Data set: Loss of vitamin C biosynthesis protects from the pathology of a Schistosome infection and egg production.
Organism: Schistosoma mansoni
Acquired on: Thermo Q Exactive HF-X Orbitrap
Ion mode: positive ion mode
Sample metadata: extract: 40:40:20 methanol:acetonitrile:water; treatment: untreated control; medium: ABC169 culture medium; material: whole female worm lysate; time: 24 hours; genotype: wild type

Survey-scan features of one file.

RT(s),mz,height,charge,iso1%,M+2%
67,532.383,2.5e6,-,-,-
67,554.460,2.4e6,-,-,-
67,642.513,2.4e6,-,-,-
67,153.091,2.3e6,-,-,-
67,133.101,2.3e6,-,-,-
67,389.185,2.3e6,-,-,-
67,409.161,2.2e6,-,-,-
67,444.331,2.2e6,-,-,-
67,288.180,2.1e6,-,-,-
67,590.424,2.1e6,-,-,-
67,223.168,2.0e6,-,-,-
67,620.434,2.0e6,-,-,-
67,213.148,1.9e6,-,-,-
67,193.122,1.9e6,-,-,-
67,237.148,1.9e6,-,-,-
67,688.519,1.8e6,-,-,-
67,227.200,1.8e6,-,-,-
67,551.327,1.7e6,-,-,-
67,269.247,1.7e6,-,-,-
67,295.226,1.7e6,-,-,-
67,197.153,1.7e6,-,-,-
67,696.523,1.7e6,-,-,-
67,279.231,1.7e6,-,-,-
67,332.279,1.7e6,-,-,-
67,247.226,1.5e6,-,-,-
67,468.440,1.5e6,-,-,-
67,346.222,1.4e6,-,-,-
67,482.403,1.4e6,-,-,-
67,740.552,1.4e6,-,-,-
67,630.403,1.4e6,-,-,-
67,510.435,1.4e6,-,-,-
67,284.120,1.3e6,-,-,-
67,614.482,1.2e6,-,-,-
67,179.142,1.2e6,-,-,-
67,122.081,1.2e6,-,-,-
67,183.137,1.2e6,-,-,-
67,271.154,1.1e6,-,-,-
67,171.101,1.1e6,-,-,-
67,226.179,1.0e6,-,-,-
67,752.515,8.5e5,-,-,-
68,662.429,2.5e6,-,-,-
68,376.305,2.4e6,-,-,-
68,135.080,2.4e6,-,-,-
68,490.263,2.3e6,-,-,-
68,296.293,2.3e6,-,-,-
68,137.132,2.2e6,-,-,-
68,484.383,2.2e6,-,-,-
68,369.182,2.1e6,-,-,-
68,250.190,2.1e6,-,-,-
68,403.174,2.0e6,-,-,-
68,542.352,2.0e6,-,-,-
68,237.184,1.9e6,-,-,-
68,854.566,1.9e6,1,53,-
68,151.111,1.9e6,-,-,-
68,586.378,1.8e6,-,-,-
68,274.164,1.8e6,-,-,-
68,257.198,1.7e6,-,-,-
68,826.592,1.7e6,-,-,-
68,384.771,1.7e6,-,-,-
68,770.603,1.7e6,-,-,-
68,469.326,1.6e6,-,-,-
68,239.163,1.5e6,-,-,-
68,778.536,1.5e6,-,-,-
68,356.279,1.4e6,-,-,-
68,499.372,1.4e6,-,-,-
68,286.273,1.4e6,-,-,-
68,420.331,1.3e6,-,-,-
68,165.127,1.3e6,-,-,-
68,722.503,1.2e6,-,-,-
68,496.419,1.2e6,-,-,-
68,613.367,1.2e6,-,-,-
68,228.159,1.2e6,-,-,-
68,485.320,1.1e6,-,-,-
68,530.352,1.1e6,-,-,-
68,570.457,1.0e6,-,-,-
68,584.471,9.9e5,-,-,-
68,672.522,9.8e5,-,-,-
68,161.132,8.7e5,-,-,-
69,79.052,2.4e6,-,-,-
69,115.039,2.4e6,-,-,-
69,199.132,2.2e6,-,-,-
69,794.566,2.2e6,1,65,-
69,139.075,2.2e6,-,-,-
69,318.190,1.7e6,-,-,-
69,794.604,1.7e6,-,-,-
69,882.597,1.6e6,-,-,-
69,669.329,1.6e6,-,-,-
69,393.285,1.5e6,-,-,-
69,267.158,1.5e6,-,-,-
69,260.149,1.5e6,-,-,-
69,792.552,1.4e6,-,-,-
69,149.096,1.4e6,-,-,-
69,79.052,1.4e6,-,-,-
69,209.117,1.2e6,-,-,-
69,193.158,1.2e6,-,-,-
69,231.133,1.1e6,-,-,-
69,132.080,1.1e6,-,-,-
69,800.577,1.1e6,-,-,-
69,828.549,1.0e6,-,-,-
69,336.201,1.0e6,-,-,-
69,766.534,9.9e5,-,-,-
69,74.096,9.9e5,-,-,-
69,255.195,8.9e5,-,-,-
69,364.232,8.7e5,-,-,-
70,258.169,1.8e6,-,-,-
70,262.180,1.8e6,-,-,-
70,267.195,1.7e6,-,-,-
70,747.607,1.6e6,-,-,-
70,372.237,1.5e6,-,-,-
70,320.205,1.4e6,-,-,-
70,300.470,1.2e6,-,-,-
70,207.137,1.1e6,-,-,-
71,861.618,2.3e6,-,-,-
71,316.197,2.0e6,-,-,-
71,768.587,1.9e6,-,-,-
71,147.116,1.9e6,-,-,-
71,210.112,1.8e6,-,-,-
71,379.304,1.7e6,-,-,-
71,216.159,1.7e6,-,-,-
71,167.083,1.7e6,-,-,-
71,179.106,1.6e6,-,-,-
71,165.091,1.5e6,-,-,-
71,111.044,1.4e6,-,-,-
71,225.148,9.6e5,-,-,-
71,731.568,6.5e5,-,-,-
73,862.629,2.6e6,1,67,-
73,646.399,2.6e6,-,-,-
73,262.164,2.3e6,-,-,-
73,197.117,2.1e6,-,-,-
73,198.185,2.0e6,-,-,-
73,332.206,2.0e6,-,-,-
73,207.158,2.0e6,-,-,-
73,228.195,2.0e6,-,-,-
73,246.169,1.9e6,-,-,-
73,251.185,1.8e6,-,-,-
73,127.075,1.8e6,-,-,-
73,244.118,1.8e6,-,-,-
73,106.065,1.7e6,-,-,-
73,798.562,1.5e6,-,-,-
73,357.238,1.5e6,-,-,-
73,730.536,1.2e6,-,-,-
73,77.873,9.9e5,-,-,-
73,316.189,9.6e5,-,-,-
74,113.096,2.1e6,-,-,-
74,608.383,2.0e6,-,-,-
74,200.127,1.9e6,-,-,-
74,183.101,1.7e6,-,-,-
74,169.122,1.7e6,-,-,-
74,392.253,1.7e6,-,-,-
74,166.092,1.7e6,-,-,-
74,766.573,1.6e6,-,-,-
74,143.106,1.5e6,-,-,-
74,627.533,1.5e6,-,-,-
74,73.065,1.4e6,-,-,-
74,267.179,1.4e6,-,-,-
74,310.309,1.3e6,-,-,-
74,168.101,1.1e6,-,-,-
74,188.128,1.0e6,-,-,-
74,166.098,1.0e6,-,-,-
74,125.059,9.1e5,-,-,-
75,243.684,2.7e6,-,-,-
75,141.090,2.7e6,-,-,-
75,258.206,2.3e6,-,-,-
75,521.334,2.0e6,-,-,-
75,274.200,2.0e6,-,-,-
75,707.539,1.9e6,-,-,-
75,690.426,1.8e6,-,-,-
75,168.138,1.8e6,-,-,-
75,755.540,1.7e6,-,-,-
75,344.206,1.6e6,-,-,-
75,211.169,1.5e6,-,-,-
75,316.175,1.4e6,-,-,-
75,497.234,1.2e6,-,-,-
75,144.982,1.2e6,-,-,-
75,552.258,1.1e6,-,-,-
75,131.070,1.1e6,-,-,-
75,269.136,1.0e6,-,-,-
75,724.524,1.0e6,-,-,-
76,746.602,2.7e6,-,-,-
76,139.111,2.7e6,-,-,-
76,237.123,2.6e6,-,-,-
76,673.526,2.6e6,-,-,-
76,204.123,2.0e6,-,-,-
76,772.618,1.9e6,-,-,-
76,755.604,1.9e6,-,-,-
76,839.634,1.9e6,-,-,-
76,200.164,1.9e6,-,-,-
76,514.321,1.9e6,-,-,-
76,783.635,1.4e6,-,-,-
76,93.057,1.4e6,-,-,-
76,302.268,1.2e6,-,-,-
76,227.127,1.1e6,-,-,-
76,419.168,1.1e6,-,-,-
76,77.816,9.4e5,-,-,-
76,120.044,9.1e5,-,-,-
77,202.143,2.7e6,-,-,-
77,440.372,2.6e6,-,-,-
77,186.148,2.6e6,-,-,-
77,132.101,2.5e6,-,-,-
77,116.107,2.5e6,-,-,-
